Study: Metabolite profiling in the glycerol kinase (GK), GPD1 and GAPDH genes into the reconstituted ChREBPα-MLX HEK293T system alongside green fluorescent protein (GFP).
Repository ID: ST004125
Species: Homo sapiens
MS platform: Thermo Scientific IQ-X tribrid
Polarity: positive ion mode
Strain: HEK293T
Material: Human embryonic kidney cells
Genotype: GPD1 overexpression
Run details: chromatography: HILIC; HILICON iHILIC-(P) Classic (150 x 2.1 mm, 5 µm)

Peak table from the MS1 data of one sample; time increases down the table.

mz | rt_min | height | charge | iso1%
105.050 | 5.39 | 3.9e4 | - | -
274.140 | 5.39 | 3.6e4 | - | -
194.085 | 5.41 | 6.1e5 | 1 | 11
166.053 | 5.41 | 5.8e5 | - | -
192.102 | 5.41 | 5.1e5 | - | -
151.058 | 5.41 | 4.9e5 | - | -
261.145 | 5.41 | 3.4e5 | 1 | 13
146.027 | 5.41 | 2.2e5 | - | -
169.097 | 5.41 | 2.0e5 | - | -
144.066 | 5.41 | 1.9e5 | - | -
201.124 | 5.41 | 1.6e5 | - | -
174.113 | 5.41 | 1.5e5 | - | -
133.038 | 5.41 | 1.5e5 | - | -
134.031 | 5.41 | 1.2e5 | - | -
209.069 | 5.41 | 1.2e5 | - | -
167.082 | 5.41 | 1.1e5 | - | -
156.077 | 5.41 | 7.9e4 | - | -
324.129 | 5.41 | 7.3e4 | - | -
294.155 | 5.41 | 6.9e4 | - | -
310.202 | 5.41 | 6.7e4 | - | -
276.119 | 5.41 | 6.4e4 | - | -
150.544 | 5.41 | 5.9e4 | - | -
326.071 | 5.41 | 5.5e4 | - | -
165.114 | 5.41 | 5.2e4 | - | -
200.184 | 5.41 | 5.2e4 | - | -
230.140 | 5.41 | 5.1e4 | - | -
149.575 | 5.41 | 4.7e4 | - | -
740.355 | 5.41 | 4.4e4 | - | -
418.165 | 5.41 | 4.2e4 | - | -
438.380 | 5.41 | 3.8e4 | - | -
104.107 | 5.44 | 4.5e5 | - | -
171.077 | 5.44 | 4.3e5 | - | -
102.037 | 5.44 | 3.1e5 | - | -
298.097 | 5.44 | 2.7e5 | - | -
338.139 | 5.44 | 2.4e5 | - | -
129.066 | 5.44 | 2.1e5 | - | -
150.068 | 5.44 | 2.1e5 | - | -
393.189 | 5.44 | 2.1e5 | - | -
87.026 | 5.44 | 2.1e5 | - | -
194.118 | 5.44 | 2.0e5 | - | -
86.060 | 5.44 | 2.0e5 | - | -
127.050 | 5.44 | 1.5e5 | - | -
371.193 | 5.44 | 1.5e5 | - | -
253.130 | 5.44 | 1.4e5 | - | -
150.070 | 5.44 | 1.3e5 | - | -
394.128 | 5.44 | 1.2e5 | - | -
212.165 | 5.44 | 1.2e5 | - | -
143.082 | 5.44 | 1.1e5 | - | -
352.092 | 5.44 | 1.1e5 | - | -
341.183 | 5.44 | 1.0e5 | - | -
150.072 | 5.44 | 9.9e4 | - | -
95.060 | 5.44 | 9.8e4 | - | -
310.177 | 5.44 | 9.5e4 | - | -
226.180 | 5.44 | 9.5e4 | - | -
204.009 | 5.44 | 9.2e4 | - | -
293.117 | 5.44 | 8.8e4 | - | -
212.083 | 5.44 | 8.3e4 | - | -
104.057 | 5.44 | 8.3e4 | - | -
229.097 | 5.44 | 7.7e4 | - | -
105.037 | 5.44 | 7.3e4 | - | -
275.160 | 5.44 | 7.2e4 | - | -
105.052 | 5.44 | 7.0e4 | - | -
400.245 | 5.44 | 6.8e4 | - | -
190.085 | 5.44 | 6.0e4 | - | -
226.119 | 5.44 | 5.9e4 | - | -
237.124 | 5.44 | 5.8e4 | - | -
384.055 | 5.44 | 5.7e4 | - | -
334.082 | 5.44 | 5.6e4 | - | -
760.585 | 5.44 | 5.6e4 | - | -
74.024 | 5.44 | 5.2e4 | - | -
404.149 | 5.44 | 4.8e4 | - | -
103.058 | 5.44 | 4.7e4 | - | -
105.001 | 5.44 | 4.5e4 | - | -
602.338 | 5.44 | 4.4e4 | - | -
155.155 | 5.44 | 3.5e4 | - | -
227.043 | 5.46 | 4.0e5 | - | -
84.044 | 5.46 | 2.6e5 | - | -
115.070 | 5.46 | 8.1e4 | - | -
182.081 | 5.46 | 6.8e4 | - | -
284.161 | 5.46 | 4.9e4 | - | -
250.051 | 5.49 | 6.0e5 | - | -
211.069 | 5.49 | 4.6e5 | - | -
136.062 | 5.49 | 3.5e5 | - | -
232.155 | 5.49 | 3.5e5 | - | -
168.066 | 5.49 | 3.1e5 | - | -
248.125 | 5.49 | 1.8e5 | - | -
260.053 | 5.49 | 1.8e5 | - | -
170.081 | 5.49 | 1.7e5 | - | -
234.077 | 5.49 | 1.5e5 | - | -
231.098 | 5.49 | 1.4e5 | - | -
401.251 | 5.49 | 1.3e5 | - | -
228.087 | 5.49 | 1.2e5 | - | -
191.103 | 5.49 | 1.2e5 | - | -
244.129 | 5.49 | 1.1e5 | - | -
195.123 | 5.49 | 1.0e5 | - | -
101.071 | 5.49 | 9.9e4 | - | -
332.182 | 5.49 | 9.5e4 | - | -
250.082 | 5.49 | 8.5e4 | - | -
315.167 | 5.49 | 8.0e4 | - | -
252.123 | 5.49 | 7.9e4 | - | -
